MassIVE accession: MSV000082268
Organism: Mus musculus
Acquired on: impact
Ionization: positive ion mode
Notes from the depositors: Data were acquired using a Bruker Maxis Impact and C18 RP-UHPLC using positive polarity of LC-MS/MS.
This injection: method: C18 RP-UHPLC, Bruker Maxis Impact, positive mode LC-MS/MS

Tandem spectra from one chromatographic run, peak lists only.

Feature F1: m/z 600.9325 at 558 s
less abundant, 5–30 % | 582.8823
abundant, > 30 % | 598.6348	157.1200	582.3875

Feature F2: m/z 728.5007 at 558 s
low abundance, ≤ 5 % | 117.0911	157.1008	505.3358	389.2503	447.2925
abundant, > 30 % | 728.5005

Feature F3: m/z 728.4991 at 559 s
low abundance, ≤ 5 % | 117.0908
abundant, > 30 % | 728.4996

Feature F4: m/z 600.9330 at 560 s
less abundant, 5–30 % | 157.1228
abundant, > 30 % | 598.6306

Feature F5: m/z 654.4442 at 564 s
abundant, > 30 % | 654.4429	654.9437

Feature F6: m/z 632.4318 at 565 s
low abundance, ≤ 5 % | 157.1205	611.9062	611.4019
abundant, > 30 % | 632.4311

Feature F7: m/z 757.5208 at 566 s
low abundance, ≤ 5 % | 175.1319
abundant, > 30 % | 757.5193

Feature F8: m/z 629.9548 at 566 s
abundant, > 30 % | 157.1207	99.0814	626.9320	429.2875	611.4092	371.2425	411.2761	215.1629

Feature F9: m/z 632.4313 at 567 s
low abundance, ≤ 5 % | 157.1215	611.4097	429.2770	159.1330
abundant, > 30 % | 632.4295

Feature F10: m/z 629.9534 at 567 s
less abundant, 5–30 % | 99.0795	371.2487	611.9141	429.2816
abundant, > 30 % | 157.1201	611.4012

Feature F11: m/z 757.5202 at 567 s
low abundance, ≤ 5 % | 233.1726	175.1343	117.0900	186.1223
abundant, > 30 % | 757.5198

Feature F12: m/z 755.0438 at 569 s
abundant, > 30 % | 117.0902	175.1339	563.3674	371.2427

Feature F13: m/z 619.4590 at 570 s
low abundance, ≤ 5 % | 331.9546	289.9406	478.9891	291.9370	333.9481	332.9389	125.9899	329.9616	391.9724	373.9641	411.9758	559.0196	496.0020	349.9627	215.1639
less abundant, 5–30 % | 558.0167	455.9868	475.9960	393.9703	415.9706	413.9770	541.0081	157.1194	353.9545	457.9822	351.9617
abundant, > 30 % | 540.0068	477.9882

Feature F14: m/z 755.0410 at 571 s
abundant, > 30 % | 117.0908	175.1320	679.4519	505.3304	621.4156	186.1209

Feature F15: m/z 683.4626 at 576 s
abundant, > 30 % | 683.4651

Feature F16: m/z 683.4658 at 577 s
low abundance, ≤ 5 % | 157.1180
abundant, > 30 % | 683.4603

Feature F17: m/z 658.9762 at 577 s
abundant, > 30 % | 157.1187	655.9609	215.1641	655.4191	640.4257	99.0789	115.0737

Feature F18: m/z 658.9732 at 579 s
less abundant, 5–30 % | 371.2345	641.4297	640.9250
abundant, > 30 % | 157.1187	640.4252	99.0801	115.0739

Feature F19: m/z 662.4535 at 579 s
low abundance, ≤ 5 % | 640.4200
less abundant, 5–30 % | 157.1224
abundant, > 30 % | 662.4538

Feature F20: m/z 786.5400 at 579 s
low abundance, ≤ 5 % | 175.1304	117.0900	233.1731	661.4585
abundant, > 30 % | 786.5385

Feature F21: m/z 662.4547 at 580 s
low abundance, ≤ 5 % | 640.4312	157.1229
abundant, > 30 % | 662.4540

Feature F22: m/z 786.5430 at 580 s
low abundance, ≤ 5 % | 117.0900
abundant, > 30 % | 786.5401

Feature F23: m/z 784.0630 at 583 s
abundant, > 30 % | 175.1290	563.3826	186.1208	389.2560	117.0866

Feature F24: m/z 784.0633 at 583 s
abundant, > 30 % | 175.1296	117.0903	447.2898	118.0937	389.2502

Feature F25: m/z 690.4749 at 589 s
low abundance, ≤ 5 % | 157.1198	675.6003	313.2026
abundant, > 30 % | 690.4706

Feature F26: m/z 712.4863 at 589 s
low abundance, ≤ 5 % | 711.4272
abundant, > 30 % | 712.4851	712.9844

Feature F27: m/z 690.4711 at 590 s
low abundance, ≤ 5 % | 157.1214	115.0731	669.4517	99.0813	206.1392
abundant, > 30 % | 690.4720

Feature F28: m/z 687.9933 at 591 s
less abundant, 5–30 % | 99.0789	686.4581	685.4713
abundant, > 30 % | 157.1196	684.9755	115.0768	684.4673

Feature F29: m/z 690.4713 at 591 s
low abundance, ≤ 5 % | 157.1201	429.2780	669.4366
abundant, > 30 % | 690.4718

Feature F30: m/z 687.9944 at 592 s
less abundant, 5–30 % | 371.2411	669.4540	684.9865	206.1412	686.4335	669.9526	670.4584	177.1121	429.2779	684.4672
abundant, > 30 % | 157.1201	215.1621	99.0800

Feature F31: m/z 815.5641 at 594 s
low abundance, ≤ 5 % | 175.1316	117.0911	186.1225
abundant, > 30 % | 815.5619

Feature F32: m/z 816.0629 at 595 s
low abundance, ≤ 5 % | 814.2109	814.5500	505.3377
abundant, > 30 % | 816.0643

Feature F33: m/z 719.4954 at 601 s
low abundance, ≤ 5 % | 717.4698	717.1497	157.1217	99.0812	429.2971	717.8370
abundant, > 30 % | 719.4933

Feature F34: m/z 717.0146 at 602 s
abundant, > 30 % | 157.1193	713.4891	715.4799

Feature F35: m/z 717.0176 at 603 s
less abundant, 5–30 % | 429.2766	215.1630	713.4941	206.1403	99.0810	714.4958
abundant, > 30 % | 157.1197	713.9937

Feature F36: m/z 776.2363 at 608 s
low abundance, ≤ 5 % | 149.0422	372.0984	719.4925
less abundant, 5–30 % | 285.0090	357.0675	281.0487	429.0913	341.0157	360.0317	297.0806	300.0632	373.0913	430.0903	225.0419	445.1183	431.0838	286.0104	415.0392	167.0522	282.0540	266.9941	362.0243
abundant, > 30 % | 355.0702	299.0614	359.0287	356.0704	223.0631	371.1031

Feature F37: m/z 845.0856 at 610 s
low abundance, ≤ 5 % | 233.1706	117.0905
less abundant, 5–30 % | 843.5640
abundant, > 30 % | 845.0843

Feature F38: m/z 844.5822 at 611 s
less abundant, 5–30 % | 844.0773	843.5677
abundant, > 30 % | 844.5848

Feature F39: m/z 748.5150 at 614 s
low abundance, ≤ 5 % | 157.1208
abundant, > 30 % | 748.5154

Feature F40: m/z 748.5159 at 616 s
low abundance, ≤ 5 % | 157.1205	429.2805
abundant, > 30 % | 748.5147

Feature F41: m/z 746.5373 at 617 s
less abundant, 5–30 % | 117.0889	744.4944
abundant, > 30 % | 157.1201

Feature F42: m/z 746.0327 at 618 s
less abundant, 5–30 % | 743.5185	215.1594	727.4863	233.1761	429.2778	235.1654
abundant, > 30 % | 157.1207	742.5064	117.0874	744.4855

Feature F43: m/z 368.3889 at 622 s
less abundant, 5–30 % | 324.3257
abundant, > 30 % | 368.3889

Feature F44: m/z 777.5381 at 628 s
abundant, > 30 % | 777.5355	778.0377

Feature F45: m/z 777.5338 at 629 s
low abundance, ≤ 5 % | 775.8566
less abundant, 5–30 % | 157.1216
abundant, > 30 % | 777.5344

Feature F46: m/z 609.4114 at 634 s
less abundant, 5–30 % | 606.4237
abundant, > 30 % | 609.4134

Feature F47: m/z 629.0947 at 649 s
low abundance, ≤ 5 % | 505.3339
abundant, > 30 % | 629.0931

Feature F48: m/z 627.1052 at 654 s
less abundant, 5–30 % | 625.0360	623.0353	625.4054	542.0129	447.2982
abundant, > 30 % | 624.0349

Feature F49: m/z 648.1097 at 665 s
less abundant, 5–30 % | 647.7702	647.4370
abundant, > 30 % | 648.1093	648.4409

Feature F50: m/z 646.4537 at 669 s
abundant, > 30 % | 389.2480

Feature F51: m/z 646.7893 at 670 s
abundant, > 30 % | 389.2483	467.3002
